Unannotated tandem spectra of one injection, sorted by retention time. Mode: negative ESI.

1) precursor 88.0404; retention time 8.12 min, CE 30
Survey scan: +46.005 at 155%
88.0405 ... 100 | 73.0115 ... 2 | 71.0138 ... 2 | 60.9932 ... 1 | 59.0138 ... 5 | 44.0142 ... 1 | 43.0189 ... 7 | 41.9986 ... 1 | 41.0033 ... 2

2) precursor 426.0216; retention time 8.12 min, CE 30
300.2660 ... 3 | 236.8753 ... 3 | 203.0863 ... 52 | 202.0788 ... 100 | 202.0579 ... 3 | 201.0708 ... 11 | 61.9884 ... 34

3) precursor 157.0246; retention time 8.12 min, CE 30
134.9730 ... 34 | 113.0610 ... 100 | 90.9715 ... 83 | 75.0171 ... 22

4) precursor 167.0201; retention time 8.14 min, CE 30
167.0208 ... 4 | 150.0098 ... 2 | 149.9731 ... 4 | 148.9732 ... 100 | 89.8758 ... 2 | 76.9702 ... 3 | 68.9958 ... 6 | 41.9984 ... 3

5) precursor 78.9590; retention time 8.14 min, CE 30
79.0303 ... 5 | 79.0178 ... 5 | 78.9669 ... 20 | 78.9592 ... 100 | 78.9190 ... 1 | 77.9697 ... 21

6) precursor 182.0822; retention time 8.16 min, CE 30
112.9613 ... 100

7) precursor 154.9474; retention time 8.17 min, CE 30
154.9473 ... 100 | 55.7189 ... 1 | 48.9737 ... 1 | 47.0749 ... 1 | 45.2988 ... 1

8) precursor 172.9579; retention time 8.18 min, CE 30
172.9579 ... 9 | 156.9435 ... 9 | 155.9469 ... 21 | 154.9473 ... 100 | 131.0826 ... 5 | 78.9588 ... 2 | 76.9699 ... 2

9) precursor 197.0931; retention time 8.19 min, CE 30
197.0934 ... 2 | 181.0062 ... 2 | 179.9841 ... 10 | 178.9837 ... 100 | 154.9474 ... 14 | 126.0561 ... 14 | 76.9700 ... 1

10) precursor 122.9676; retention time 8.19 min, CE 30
81.0456 ... 38 | 70.9944 ... 29 | 56.9959 ... 100 | 41.9986 ... 69

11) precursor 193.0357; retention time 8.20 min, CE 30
174.9018 ... 100 | 157.0022 ... 70 | 90.8156 ... 48 | 71.3303 ... 46 | 60.4712 ... 49

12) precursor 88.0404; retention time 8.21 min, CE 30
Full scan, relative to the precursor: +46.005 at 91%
88.0404 ... 100 | 43.0190 ... 10

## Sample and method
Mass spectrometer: Thermo Orbitrap Exploris 120
Preparation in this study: Cells scraped in cold 80% methanol, sonicated, dried under nitrogen, reconstituted; HILIC (BEH Amide) negative-mode Orbitrap Exploris 120, m/z 70-1050, MS2 HCD; pooled QC injected every 10 runs.
Run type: pooled QC
This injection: material: Tumor cells; chromatography: HILIC; ACQUITY UPLC BEH Amide (150 x 2.1 mm, 1.7 μm)
Project: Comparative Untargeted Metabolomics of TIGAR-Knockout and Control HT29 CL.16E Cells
